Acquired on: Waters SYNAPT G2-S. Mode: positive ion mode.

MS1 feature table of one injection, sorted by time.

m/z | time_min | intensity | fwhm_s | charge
817.072 | 3.03 | 7.6e2 | 11 | -
474.552 | 3.03 | 6.5e2 | 18 | -
605.062 | 3.04 | 2.0e3 | 18 | -
713.066 | 3.04 | 1.9e3 | 20 | 1
336.053 | 3.04 | 1.9e3 | 21 | -
554.055 | 3.04 | 1.5e3 | 16 | -
473.553 | 3.04 | 1.1e3 | 19 | -
712.067 | 3.04 | 1.1e3 | 23 | -
450.047 | 3.04 | 1.0e3 | 23 | -
495.062 | 3.04 | 8.0e2 | 22 | -
498.057 | 3.04 | 7.5e2 | 15 | -
312.547 | 3.04 | 7.0e2 | 17 | -
146.117 | 3.04 | 6.2e2 | 11 | -
287.044 | 3.04 | 5.5e2 | 23 | -
794.566 | 3.04 | 5.3e2 | 18 | 1
658.065 | 3.04 | 5.1e2 | 21 | -
449.048 | 3.04 | 4.8e2 | 14 | -
711.068 | 3.06 | 1.1e3 | 21 | -
500.054 | 3.06 | 9.1e2 | 22 | -
179.040 | 3.06 | 8.8e2 | 24 | -
285.047 | 3.06 | 8.7e2 | 17 | -
177.044 | 3.06 | 8.7e2 | 17 | -
710.070 | 3.06 | 5.8e2 | 15 | -
610.052 | 3.06 | 5.4e2 | 13 | -
551.061 | 3.08 | 9.0e2 | 19 | -
819.071 | 3.08 | 8.8e2 | 22 | -
389.056 | 3.08 | 7.8e2 | 21 | -
552.058 | 3.09 | 1.5e3 | 18 | -
715.062 | 3.09 | 1.3e3 | 14 | 1
503.050 | 3.09 | 1.2e3 | 23 | -
471.555 | 3.09 | 1.2e3 | 17 | -
470.557 | 3.09 | 7.5e2 | 19 | -
339.049 | 3.09 | 7.5e2 | 20 | -
550.062 | 3.09 | 7.0e2 | 20 | -
283.049 | 3.09 | 6.1e2 | 21 | -
497.059 | 3.11 | 2.6e3 | 21 | -
607.059 | 3.11 | 1.8e3 | 19 | -
342.044 | 3.11 | 1.2e3 | 22 | -
609.056 | 3.11 | 8.8e2 | 21 | -
555.054 | 3.11 | 8.8e2 | 18 | -
823.066 | 3.11 | 7.0e2 | 22 | -
709.075 | 3.11 | 5.8e2 | 9 | -
418.554 | 3.11 | 5.7e2 | 12 | -
710.065 | 3.11 | 5.6e2 | 4 | -
738.565 | 3.11 | 5.2e2 | 16 | -
337.051 | 3.11 | 5.2e2 | 14 | -
419.553 | 3.13 | 4.9e2 | 7 | -
245.113 | 3.16 | 1.2e3 | 10 | -
170.082 | 3.18 | 7.6e2 | 14 | -
218.103 | 3.18 | 6.4e2 | 14 | -
182.048 | 3.20 | 9.4e2 | 13 | -
178.053 | 3.21 | 2.1e3 | 6 | -
137.060 | 3.21 | 9.6e2 | 7 | -
254.103 | 3.21 | 6.4e2 | 5 | -
279.093 | 3.21 | 5.9e2 | 30 | -
164.038 | 3.21 | 5.5e2 | 9 | -
160.042 | 3.21 | 5.1e2 | 10 | -
239.139 | 3.23 | 9.2e2 | 8 | -
179.070 | 3.23 | 8.9e2 | 9 | -
489.099 | 3.23 | 5.0e2 | 7 | -
255.134 | 3.26 | 1.4e3 | 7 | -
172.097 | 3.26 | 1.3e3 | 11 | -
126.091 | 3.26 | 7.0e2 | 22 | -
221.128 | 3.26 | 6.7e2 | 9 | -
299.160 | 3.28 | 2.5e3 | 8 | 1
177.054 | 3.28 | 1.1e3 | 13 | -
145.029 | 3.28 | 6.0e2 | 7 | -
261.092 | 3.28 | 5.3e2 | 25 | -
487.505 | 3.29 | 7.8e2 | 16 | -
272.093 | 3.29 | 6.3e2 | 7 | -
261.095 | 3.29 | 6.2e2 | 8 | -
153.059 | 3.29 | 6.1e2 | 15 | -
266.161 | 3.29 | 6.0e2 | 13 | -
404.110 | 3.29 | 4.9e2 | 4 | -
187.123 | 3.31 | 2.1e3 | 9 | 1
124.039 | 3.31 | 1.3e3 | 12 | -
760.227 | 3.31 | 1.2e3 | 9 | -
411.199 | 3.31 | 1.0e3 | 13 | -
258.083 | 3.31 | 8.4e2 | 16 | -
135.092 | 3.31 | 6.3e2 | 24 | -
167.118 | 3.31 | 5.5e2 | 16 | -
191.118 | 3.33 | 2.1e3 | 9 | -
206.045 | 3.33 | 8.9e2 | 10 | -
423.162 | 3.33 | 8.6e2 | 13 | -
166.072 | 3.33 | 6.1e2 | 20 | -
208.169 | 3.33 | 6.0e2 | 32 | -
148.076 | 3.33 | 5.4e2 | 16 | -
207.113 | 3.35 | 1.8e3 | 7 | -
134.097 | 3.35 | 1.7e3 | 10 | -
334.337 | 3.35 | 1.7e3 | 40 | -
285.122 | 3.35 | 1.1e3 | 34 | -
175.149 | 3.35 | 8.7e2 | 11 | -
133.101 | 3.35 | 8.5e2 | 12 | -
162.092 | 3.35 | 7.8e2 | 14 | -
261.124 | 3.35 | 7.4e2 | 14 | -
208.097 | 3.35 | 7.0e2 | 18 | -
161.107 | 3.35 | 5.2e2 | 15 | -
122.060 | 3.35 | 5.0e2 | 25 | -
110.096 | 3.35 | 4.8e2 | 11 | -
192.102 | 3.36 | 2.0e3 | 15 | -
284.331 | 3.36 | 1.4e3 | 27 | -
274.107 | 3.36 | 1.2e3 | 6 | -
310.177 | 3.36 | 1.1e3 | 6 | -
182.190 | 3.36 | 9.7e2 | 26 | -
324.156 | 3.36 | 9.2e2 | 9 | -
158.096 | 3.36 | 8.6e2 | 13 | -
146.096 | 3.36 | 8.3e2 | 7 | -
182.081 | 3.36 | 7.3e2 | 8 | -
174.091 | 3.36 | 7.1e2 | 14 | -
267.120 | 3.36 | 6.4e2 | 11 | -
176.164 | 3.36 | 6.2e2 | 11 | -
253.154 | 3.36 | 5.9e2 | 22 | -
187.109 | 3.36 | 5.1e2 | 11 | -
486.502 | 3.38 | 2.0e3 | 42 | -
181.097 | 3.38 | 1.3e3 | 7 | -
269.095 | 3.38 | 1.1e3 | 11 | -
233.128 | 3.38 | 8.8e2 | 10 | -
297.087 | 3.38 | 6.5e2 | 24 | -
363.162 | 3.38 | 6.1e2 | 22 | -
427.172 | 3.38 | 5.8e2 | 16 | -
150.055 | 3.38 | 5.8e2 | 8 | -
146.060 | 3.40 | 2.7e3 | 8 | 1
182.067 | 3.40 | 1.8e3 | 20 | -
257.095 | 3.40 | 1.8e3 | 11 | -
283.111 | 3.40 | 1.7e3 | 23 | -
195.113 | 3.40 | 1.5e3 | 15 | -
368.170 | 3.40 | 1.4e3 | 6 | -
246.170 | 3.40 | 1.3e3 | 11 | -
550.627 | 3.40 | 1.1e3 | 22 | -
209.129 | 3.40 | 1.0e3 | 12 | -
329.154 | 3.40 | 8.7e2 | 9 | -
153.040 | 3.40 | 8.0e2 | 11 | -
281.147 | 3.40 | 7.5e2 | 15 | -
200.128 | 3.40 | 7.3e2 | 12 | -
265.114 | 3.40 | 6.8e2 | 7 | -
225.160 | 3.40 | 6.5e2 | 16 | -
355.263 | 3.40 | 6.2e2 | 7 | -
178.086 | 3.40 | 6.1e2 | 28 | -
130.050 | 3.40 | 6.0e2 | 34 | -
445.112 | 3.40 | 6.0e2 | 9 | -
463.254 | 3.40 | 6.0e2 | 5 | -
342.187 | 3.40 | 5.6e2 | 5 | -
246.133 | 3.40 | 5.0e2 | 20 | -
205.133 | 3.40 | 5.0e2 | 7 | -
209.116 | 3.40 | 4.9e2 | 16 | -
227.139 | 3.40 | 4.9e2 | 27 | -
110.035 | 3.40 | 4.8e2 | 11 | -
459.474 | 3.41 | 1.2e3 | 31 | -
177.164 | 3.41 | 1.2e3 | 22 | -
290.149 | 3.41 | 1.2e3 | 12 | -
310.165 | 3.41 | 1.1e3 | 15 | -
297.166 | 3.41 | 1.0e3 | 9 | -
212.103 | 3.41 | 9.6e2 | 6 | -
240.123 | 3.41 | 9.0e2 | 12 | -
302.196 | 3.41 | 8.2e2 | 24 | -
224.128 | 3.41 | 8.1e2 | 14 | -
198.112 | 3.41 | 8.1e2 | 16 | -
331.132 | 3.41 | 7.4e2 | 8 | -
282.181 | 3.41 | 6.7e2 | 15 | -
135.030 | 3.41 | 6.6e2 | 18 | -
147.117 | 3.41 | 6.5e2 | 14 | -
238.105 | 3.41 | 6.4e2 | 8 | -
210.112 | 3.41 | 6.3e2 | 16 | -
307.126 | 3.41 | 6.1e2 | 13 | -
152.107 | 3.41 | 5.8e2 | 9 | -
330.227 | 3.41 | 5.6e2 | 9 | -
281.151 | 3.41 | 5.6e2 | 16 | -
163.123 | 3.41 | 5.3e2 | 15 | -
311.168 | 3.41 | 5.1e2 | 19 | -
306.132 | 3.41 | 5.1e2 | 11 | -
211.108 | 3.41 | 5.1e2 | 27 | -
209.154 | 3.41 | 5.0e2 | 30 | -
184.043 | 3.41 | 5.0e2 | 21 | -
372.237 | 3.43 | 2.8e3 | 18 | -
266.139 | 3.43 | 1.8e3 | 20 | 1
247.074 | 3.43 | 1.7e3 | 15 | -
158.027 | 3.43 | 1.5e3 | 11 | -
233.156 | 3.43 | 1.1e3 | 10 | -
225.124 | 3.43 | 9.8e2 | 17 | -
322.939 | 3.43 | 9.6e2 | 14 | -
205.097 | 3.43 | 9.0e2 | 18 | -
265.155 | 3.43 | 7.7e2 | 25 | -
168.102 | 3.43 | 6.4e2 | 8 | -
220.061 | 3.43 | 6.3e2 | 15 | -
224.091 | 3.43 | 5.7e2 | 15 | -
319.176 | 3.43 | 5.3e2 | 18 | -
194.082 | 3.43 | 5.3e2 | 16 | -
202.106 | 3.43 | 5.1e2 | 10 | -
173.081 | 3.43 | 5.1e2 | 22 | -
193.134 | 3.43 | 5.0e2 | 13 | -
229.154 | 3.45 | 1.8e3 | 29 | -
285.144 | 3.45 | 1.5e3 | 14 | 1
194.103 | 3.45 | 1.4e3 | 16 | -
182.118 | 3.45 | 1.1e3 | 15 | -
306.964 | 3.45 | 1.1e3 | 31 | -
256.154 | 3.45 | 7.3e2 | 23 | -
196.096 | 3.45 | 6.7e2 | 27 | -
244.118 | 3.45 | 6.5e2 | 9 | -
296.160 | 3.45 | 6.1e2 | 12 | -
296.196 | 3.45 | 6.0e2 | 17 | -
